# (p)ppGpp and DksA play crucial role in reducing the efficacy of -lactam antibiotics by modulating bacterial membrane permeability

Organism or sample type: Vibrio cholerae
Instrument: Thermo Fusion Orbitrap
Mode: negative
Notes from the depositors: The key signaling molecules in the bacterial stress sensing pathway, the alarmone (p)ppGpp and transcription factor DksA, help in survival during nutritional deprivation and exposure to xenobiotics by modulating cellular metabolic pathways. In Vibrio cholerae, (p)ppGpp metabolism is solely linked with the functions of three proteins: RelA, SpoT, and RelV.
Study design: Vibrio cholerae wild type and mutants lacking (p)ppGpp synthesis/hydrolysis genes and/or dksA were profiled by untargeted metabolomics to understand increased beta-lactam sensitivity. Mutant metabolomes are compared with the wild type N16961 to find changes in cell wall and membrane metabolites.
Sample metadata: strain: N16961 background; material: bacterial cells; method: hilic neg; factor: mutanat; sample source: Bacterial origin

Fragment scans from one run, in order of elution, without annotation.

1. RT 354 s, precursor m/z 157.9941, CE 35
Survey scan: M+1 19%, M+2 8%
# m/e;Intensity
60.0168;27
59.0135;100

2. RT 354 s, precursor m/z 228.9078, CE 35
# m/e;Intensity
195.0624;35
173.5438;80
154.9747;100
146.6569;40
124.3265;34
99.6879;34
57.3810;33

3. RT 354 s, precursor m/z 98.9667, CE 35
# m/e;Intensity
87.0505;29
72.3305;31
60.9926;100
54.4784;28
52.7986;30

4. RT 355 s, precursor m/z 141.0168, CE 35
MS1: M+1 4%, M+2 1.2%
# m/e;Intensity
59.0135;100

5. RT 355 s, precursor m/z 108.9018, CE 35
# m/e;Intensity
75.6019;95
71.7213;79
68.2787;93
66.6005;86
65.8260;100
65.4428;93
64.4708;94
56.3348;97
51.6054;90
51.0932;90

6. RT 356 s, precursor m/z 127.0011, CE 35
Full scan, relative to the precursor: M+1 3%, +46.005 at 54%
# m/e;Intensity
115.8871;4
109.8441;5
95.9270;5
59.0135;100

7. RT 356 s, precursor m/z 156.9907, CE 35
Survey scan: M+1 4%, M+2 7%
# m/e;Intensity
59.0135;100

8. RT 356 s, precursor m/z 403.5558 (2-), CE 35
# m/e;Intensity
729.1542;4
728.1512;7
686.1421;3
461.0543;4
419.0440;2
408.0109;4
399.0987;3
382.5493;3
381.0886;4
357.0887;5
346.0550;4
339.0779;8
336.0278;3
315.0232;4
272.9569;6
211.0009;6
208.0378;2
174.9795;4
158.9249;12
135.0500;3
134.0468;44
96.9693;7
78.9587;100

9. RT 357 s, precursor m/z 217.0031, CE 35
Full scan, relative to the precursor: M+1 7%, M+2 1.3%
# m/e;Intensity
217.0019;7
174.9920;28
132.9812;4
59.0135;100

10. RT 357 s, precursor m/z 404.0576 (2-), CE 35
# m/e;Intensity
729.1547;2
728.1514;5
686.1407;3
461.0543;3
419.0443;2
408.0104;5
399.0981;3
381.0881;4
357.0887;4
346.0554;4
339.0776;7
315.0232;3
272.9562;5
211.0010;5
208.0374;2
174.9797;4
158.9249;13
134.0468;44
96.9692;8
78.9587;100

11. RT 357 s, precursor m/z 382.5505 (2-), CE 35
# m/e;Intensity
687.1460;4
686.1405;10
631.0532;2
419.0446;5
408.0120;4
357.0884;7
346.0561;3
339.0783;13
315.5248;3
315.0225;6
272.9568;5
211.0010;7
208.0377;3
174.9798;5
158.9249;15
135.0500;2
134.0468;49
96.9693;9
78.9587;100

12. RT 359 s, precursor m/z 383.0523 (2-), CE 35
# m/e;Intensity
687.1443;3
686.1409;9
631.0534;2
419.0444;6
408.0105;3
357.0888;8
346.0557;4
340.0805;2
339.0780;11
315.0230;3
272.9566;5
211.0008;6
208.0376;3
174.9799;5
158.9249;13
135.0499;3
134.0468;46
96.9692;10
78.9587;100

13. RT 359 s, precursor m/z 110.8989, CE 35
# m/e;Intensity
88.0623;96
68.9638;82
60.8981;100

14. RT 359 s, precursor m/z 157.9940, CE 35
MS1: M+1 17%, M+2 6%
# m/e;Intensity
60.0168;30
59.0135;100

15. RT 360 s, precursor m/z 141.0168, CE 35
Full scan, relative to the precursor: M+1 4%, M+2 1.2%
# m/e;Intensity
59.0135;100

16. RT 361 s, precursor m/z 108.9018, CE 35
# m/e;Intensity
103.9101;100
97.9405;86
97.0633;79
97.0175;78
96.9624;75
96.0245;75
94.0657;77
93.1215;79
93.0255;83
92.9755;68
84.0810;69
81.0104;84
71.9727;90
70.0660;92
68.8815;79
62.0682;92
50.8977;76

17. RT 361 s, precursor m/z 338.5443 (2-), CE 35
# m/e;Intensity
672.6622;3
663.3354;3
635.0912;3
566.0677;4
481.5766;3
478.5796;3
403.9975;5
402.9940;36
384.9834;8
372.0714;3
354.0584;14
323.0275;7
305.0175;8
290.9670;9
282.0380;9
274.0928;37
272.9573;17
191.0668;6
184.0610;4
176.9354;9
174.9789;4
166.0500;2
158.9249;70
154.0499;3
149.7993;3
146.0451;8
142.0506;23
114.0555;5
112.0400;5
112.0227;3
111.0196;89
100.0399;15
96.9692;17
89.0240;44
78.9587;100
59.0134;3

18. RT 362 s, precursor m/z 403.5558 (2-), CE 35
# m/e;Intensity
728.1499;7
686.1446;3
461.0542;4
408.0115;4
399.0985;5
382.5491;3
381.0889;4
357.0891;7
346.0553;5
339.0775;7
336.0281;3
315.0228;6
272.9562;5
256.0216;2
211.0010;8
209.0674;2
174.9796;5
173.5555;2
158.9248;13
135.0499;3
134.0467;46
96.9692;8
78.9587;100
61.9880;3

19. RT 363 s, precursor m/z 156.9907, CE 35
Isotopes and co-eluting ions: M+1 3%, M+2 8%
# m/e;Intensity
59.0135;100

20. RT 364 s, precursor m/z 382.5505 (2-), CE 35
# m/e;Intensity
686.1409;10
631.0505;3
419.0449;6
408.0098;3
357.0883;9
347.7845;2
346.0548;5
339.0779;9
324.9552;2
315.0235;6
299.0795;2
272.9570;6
271.8600;2
257.7536;2
254.9445;3
211.0009;7
208.0368;3
174.9796;5
173.5428;3
158.9249;15
136.9355;2
135.0497;2
134.0467;49
126.1410;2
96.9692;10
87.9075;2
78.9587;100
71.9081;2
70.3138;2
68.6117;2
57.4690;2
50.9028;2

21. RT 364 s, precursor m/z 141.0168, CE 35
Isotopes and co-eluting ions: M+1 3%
# m/e;Intensity
59.0135;100

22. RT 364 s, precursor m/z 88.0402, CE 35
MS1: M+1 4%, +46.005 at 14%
# m/e;Intensity
88.0400;100
64.9348;4
55.6604;4

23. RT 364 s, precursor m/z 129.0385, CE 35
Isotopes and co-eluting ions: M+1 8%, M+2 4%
# m/e;Intensity
58.8942;40
57.0341;100
53.0771;40

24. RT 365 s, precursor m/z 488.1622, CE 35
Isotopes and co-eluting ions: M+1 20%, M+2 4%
# m/e;Intensity
146.0454;100
128.0349;24
102.0557;21

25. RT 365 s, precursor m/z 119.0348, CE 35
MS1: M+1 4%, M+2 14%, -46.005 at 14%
# m/e;Intensity
59.0135;100

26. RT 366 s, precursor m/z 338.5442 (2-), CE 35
# m/e;Intensity
622.7097;11
569.2425;10
563.9000;10
518.8623;11
423.7056;11
402.9937;24
384.9841;13
282.8229;12
274.0927;26
272.9576;14
236.6805;10
230.3778;10
228.9283;10
228.4721;9
211.1689;11
168.9899;14
158.9249;60
151.1036;8
149.6085;9
146.5069;9
146.0453;18
142.0504;25
134.6385;9
128.0346;14
111.0195;65
100.0398;13
96.9693;61
94.1477;11
89.0239;27
79.4202;11
78.9587;100
69.9611;9
65.1867;11
57.6579;13
50.3479;9

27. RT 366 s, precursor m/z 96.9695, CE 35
# m/e;Intensity
79.9570;100
78.9587;30
60.9928;9

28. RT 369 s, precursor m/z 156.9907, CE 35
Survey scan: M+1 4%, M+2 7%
# m/e;Intensity
59.0135;100

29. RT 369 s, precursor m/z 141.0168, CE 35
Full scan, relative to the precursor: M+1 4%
# m/e;Intensity
59.0135;100

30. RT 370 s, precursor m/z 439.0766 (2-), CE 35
# m/e;Intensity
128.0349;3
96.9597;100
78.9587;4

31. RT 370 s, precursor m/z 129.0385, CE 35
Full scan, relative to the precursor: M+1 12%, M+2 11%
# m/e;Intensity
103.1015;100
95.9538;78
63.9225;74
57.0341;94

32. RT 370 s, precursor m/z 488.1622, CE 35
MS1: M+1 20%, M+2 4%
# m/e;Intensity
146.0454;100
128.0349;24
102.0556;21

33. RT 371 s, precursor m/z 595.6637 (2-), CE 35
# m/e;Intensity
789.3340;5
788.3314;10
604.2662;4
603.2626;14
595.6628;100
587.1588;4
586.6575;7
585.2521;2
460.2039;4
443.1972;2
442.1938;14
403.9969;3
402.9944;38
385.9876;2
384.9838;18
343.9936;3
331.1613;2
323.0280;11
305.0175;10
290.9679;2
288.1200;2
272.9568;19
211.0005;2
207.0770;3
181.0978;2
176.9355;6
174.9797;3
159.0771;2
158.9249;33
145.0613;3
128.0348;5
127.0509;4
111.0196;16
96.9692;11
88.0401;3
78.9587;55

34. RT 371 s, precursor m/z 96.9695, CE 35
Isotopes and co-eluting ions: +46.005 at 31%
# m/e;Intensity
79.9570;30
78.9587;100
60.9928;15

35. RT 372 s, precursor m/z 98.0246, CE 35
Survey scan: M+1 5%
# m/e;Intensity
98.0244;100
78.9588;47
75.0792;11
73.9035;9
65.9732;9
62.9439;10

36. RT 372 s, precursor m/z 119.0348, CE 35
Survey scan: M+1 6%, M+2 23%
# m/e;Intensity
59.0135;100

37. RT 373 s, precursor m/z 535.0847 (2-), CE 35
# m/e;Intensity
992.2117;3
991.2096;4
798.0796;4
766.1052;3
644.1465;2
535.0834;19
467.5555;3
451.0166;6
426.0206;7
419.0427;2
409.0143;3
408.0105;23
389.0609;5
371.0492;8
339.0775;7
328.0449;4
304.0605;3
272.9570;9
272.0882;6
254.0777;5
210.0877;7
208.0378;3
179.0454;5
173.5547;3
158.9248;12
143.0457;14
134.0470;8
128.0349;14
100.0035;2
99.0558;3
96.9692;8
78.9587;100
74.0242;4

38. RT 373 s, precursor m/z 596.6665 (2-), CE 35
# m/e;Intensity
789.3357;16
788.3305;7
605.2657;5
604.2667;16
603.2620;11
596.6654;59
587.6615;4
587.1593;12
460.2042;4
443.1982;14
442.1940;15
404.9983;4
403.9969;20
402.9943;58
385.9870;9
384.9843;25
343.9914;3
341.1080;11
331.1606;4
324.0315;4
323.0287;15
305.0175;13
272.9566;34
244.1292;4
211.0005;4
207.0769;6
181.0971;4
176.9354;11
174.9794;4
158.9249;60
128.0345;9
127.0507;4
111.0195;22
96.9692;21
88.0397;7
78.9587;100

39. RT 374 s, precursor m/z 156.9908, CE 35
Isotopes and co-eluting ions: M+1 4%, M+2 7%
# m/e;Intensity
59.0135;100

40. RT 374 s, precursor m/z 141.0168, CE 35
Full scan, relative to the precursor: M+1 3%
# m/e;Intensity
59.0135;100
